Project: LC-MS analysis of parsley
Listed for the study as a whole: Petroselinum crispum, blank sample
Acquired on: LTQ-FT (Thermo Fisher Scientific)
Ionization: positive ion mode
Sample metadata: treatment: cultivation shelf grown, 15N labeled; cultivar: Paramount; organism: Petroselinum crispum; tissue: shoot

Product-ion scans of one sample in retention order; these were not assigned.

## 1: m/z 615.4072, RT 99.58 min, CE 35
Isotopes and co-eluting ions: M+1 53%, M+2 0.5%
strong (>30%): 557.490 597.528 598.511
medium (5-30%): 221.171 261.307 262.315 311.100 349.274 377.324 390.294 429.344 430.408 445.472 447.406 524.285 539.568 556.857 558.490

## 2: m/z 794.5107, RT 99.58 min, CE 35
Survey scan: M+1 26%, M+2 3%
strong (>30%): 597.483 759.494 775.498
medium (5-30%): 232.958 290.993 303.355 319.315 447.097 467.544 469.319 523.492 579.527 631.476 730.404 750.578 752.673 758.861 776.607

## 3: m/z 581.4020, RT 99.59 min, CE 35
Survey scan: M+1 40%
strong (>30%): 413.354 563.464 564.526
medium (5-30%): 221.116 247.235 269.180 299.327 311.289 335.271 363.393 395.358 414.402 481.443 505.468 523.541 524.523 539.501 540.518

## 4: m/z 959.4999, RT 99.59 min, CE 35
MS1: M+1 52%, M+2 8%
strong (>30%): 795.484 796.514
medium (5-30%): 471.241 527.342
weak (<5%): 528.315

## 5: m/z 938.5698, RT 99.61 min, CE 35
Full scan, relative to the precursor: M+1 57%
strong (>30%): 903.502
medium (5-30%): 417.409 449.444 557.633 700.673 809.588 856.899 865.699 885.438 901.891 902.892 919.892
weak (<5%): 607.597 659.482 685.453 686.543 738.877 853.322

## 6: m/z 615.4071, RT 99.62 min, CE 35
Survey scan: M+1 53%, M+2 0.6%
strong (>30%): 557.442 597.500 598.453
medium (5-30%): 363.338 429.402 430.426 540.503 558.523
weak (<5%): 209.180 220.791 286.288 299.358 329.741 365.270 376.308 389.347 446.501 448.399

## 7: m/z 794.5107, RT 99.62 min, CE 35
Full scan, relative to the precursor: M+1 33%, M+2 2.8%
strong (>30%): 597.475 775.539
medium (5-30%): 235.289 459.363 473.317 501.383 503.588 542.793 561.262 614.599 615.346 677.416 678.536 724.636 758.276 759.230 762.588 776.847

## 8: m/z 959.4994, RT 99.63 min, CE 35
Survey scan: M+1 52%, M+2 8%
strong (>30%): 795.521 796.558
medium (5-30%): 471.284 527.313
weak (<5%): 472.162 528.415

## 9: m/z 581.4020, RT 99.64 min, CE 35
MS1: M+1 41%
strong (>30%): 413.374 563.486 564.624
medium (5-30%): 247.164 261.319 269.068 273.131 311.324 335.312 357.373 373.375 395.465 414.406 439.211 481.532 505.376 523.389 539.529

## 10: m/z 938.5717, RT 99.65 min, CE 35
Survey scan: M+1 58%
strong (>30%): 903.364
medium (5-30%): 417.334 575.404 721.871 739.474
weak (<5%): 325.116 415.168 418.368 432.307 471.511 699.311 720.536 812.753 885.450

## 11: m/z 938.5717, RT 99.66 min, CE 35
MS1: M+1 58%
strong (>30%): 903.430
medium (5-30%): 721.486 739.313 885.361
weak (<5%): 417.169 703.506 867.429

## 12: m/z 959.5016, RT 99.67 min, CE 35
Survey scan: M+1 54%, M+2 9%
strong (>30%): 795.582
medium (5-30%): 471.334 527.375

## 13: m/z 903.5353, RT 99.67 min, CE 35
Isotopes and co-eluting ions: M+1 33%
strong (>30%): 471.338 575.485 739.461 885.289
medium (5-30%): 275.179 280.310 453.669 557.686 563.755 617.661 635.301 721.575 845.456 857.369 867.552 888.033
weak (<5%): 379.348 870.670

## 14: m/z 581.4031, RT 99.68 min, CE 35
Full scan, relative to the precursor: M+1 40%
strong (>30%): 413.466 563.448 564.439
medium (5-30%): 221.198 247.269 269.237 299.222 311.197 335.340 395.332 414.418 463.500 481.454 505.495 523.525 524.461 525.539 539.600

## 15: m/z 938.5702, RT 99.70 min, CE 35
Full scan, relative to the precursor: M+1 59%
strong (>30%): 903.402
medium (5-30%): 417.152 575.574 839.977 893.768
weak (<5%): 373.321 431.175 432.130 434.868 619.244 667.512 739.262 816.458 879.915 885.809 906.219 920.568 921.449

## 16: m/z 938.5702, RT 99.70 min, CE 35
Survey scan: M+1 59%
strong (>30%): 903.359
medium (5-30%): 739.476 885.358 904.499
weak (<5%): 721.601

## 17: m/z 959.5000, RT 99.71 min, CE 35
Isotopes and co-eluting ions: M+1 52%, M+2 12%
strong (>30%): 795.558
medium (5-30%): 471.313 527.381

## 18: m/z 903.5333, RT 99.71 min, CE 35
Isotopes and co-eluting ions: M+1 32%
strong (>30%): 471.373 575.541 885.600
medium (5-30%): 557.604 635.348 693.374 695.587 703.486 721.549 739.474 884.409
weak (<5%): 486.776 563.604 628.562 787.793 790.063 826.176 843.481

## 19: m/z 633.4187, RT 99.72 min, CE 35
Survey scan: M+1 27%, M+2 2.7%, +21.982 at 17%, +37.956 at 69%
strong (>30%): 615.448
medium (5-30%): 271.181 279.917 293.286 329.239 337.664 375.010 421.263 441.412 465.400 561.567 575.689 577.178 597.522 599.488 603.969 612.917 614.747

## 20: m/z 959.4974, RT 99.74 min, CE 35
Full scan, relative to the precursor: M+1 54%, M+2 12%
strong (>30%): 795.547
medium (5-30%): 471.233 527.363

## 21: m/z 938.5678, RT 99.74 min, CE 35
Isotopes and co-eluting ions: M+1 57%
strong (>30%): 903.357
medium (5-30%): 739.423 740.486 884.787 885.462 898.293
weak (<5%): 721.381 904.481 921.498

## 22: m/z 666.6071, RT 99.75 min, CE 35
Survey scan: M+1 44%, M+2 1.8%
strong (>30%): 609.752 648.144 648.764
medium (5-30%): 287.076 335.367 417.195 462.563 502.660 520.766 523.474 541.704 543.098 554.597 599.180 610.630 617.527 620.472 657.664

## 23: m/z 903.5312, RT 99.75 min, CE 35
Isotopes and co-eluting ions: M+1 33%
strong (>30%): 471.353 575.510 885.559
medium (5-30%): 453.377 557.438 659.259 667.573 721.796 727.470 747.594 867.518
weak (<5%): 305.270 589.693 651.825 699.373 703.802 745.579 799.961

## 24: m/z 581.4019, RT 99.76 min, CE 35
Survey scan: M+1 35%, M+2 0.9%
strong (>30%): 377.384 564.474 565.570
medium (5-30%): 167.130 221.256 233.167 259.187 311.367 351.238 363.309 395.341 414.378 482.420 490.330 491.376 523.457 541.314 547.514

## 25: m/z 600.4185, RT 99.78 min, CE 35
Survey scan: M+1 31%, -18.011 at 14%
strong (>30%): 541.441 557.426 581.465 582.529
medium (5-30%): 209.223 221.060 223.187 233.214 234.205 247.269 299.295 363.422 365.368 377.272 431.410 542.521 563.482 585.458

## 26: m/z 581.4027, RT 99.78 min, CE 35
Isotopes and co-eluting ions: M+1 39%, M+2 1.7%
strong (>30%): 564.412 565.568
medium (5-30%): 167.063 221.159 233.131 261.286 285.207 299.233 351.421 363.373 375.390 377.426 443.449 490.468 491.408 509.363 524.467 547.480

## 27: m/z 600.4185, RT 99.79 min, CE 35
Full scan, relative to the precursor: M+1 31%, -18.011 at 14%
strong (>30%): 209.180 234.243 363.248 557.358 582.578 583.537
medium (5-30%): 219.013 223.207 299.234 362.325 380.412 465.358 539.591 558.406 564.355 565.504 567.532 585.481

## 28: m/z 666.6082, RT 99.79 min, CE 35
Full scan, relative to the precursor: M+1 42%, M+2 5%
strong (>30%): 424.357 610.418 648.371 649.296
medium (5-30%): 313.340 373.234 436.324 498.455 506.170 512.383 518.509 522.686 535.400 570.293 578.620 592.451 609.447 656.818

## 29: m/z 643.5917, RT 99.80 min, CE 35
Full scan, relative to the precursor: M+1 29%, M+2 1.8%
strong (>30%): 608.286 625.486 626.326
medium (5-30%): 371.035 372.104 379.271 405.222 421.342 437.306 479.466 489.425 509.399 513.146 551.374 585.036 593.481 594.434 597.442

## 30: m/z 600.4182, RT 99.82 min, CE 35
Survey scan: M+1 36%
strong (>30%): 557.356 581.500 582.460
medium (5-30%): 209.122 221.147 233.164 234.204 261.318 363.299 365.300 377.421 379.362 417.428 431.382 465.336 541.500 563.481 585.473
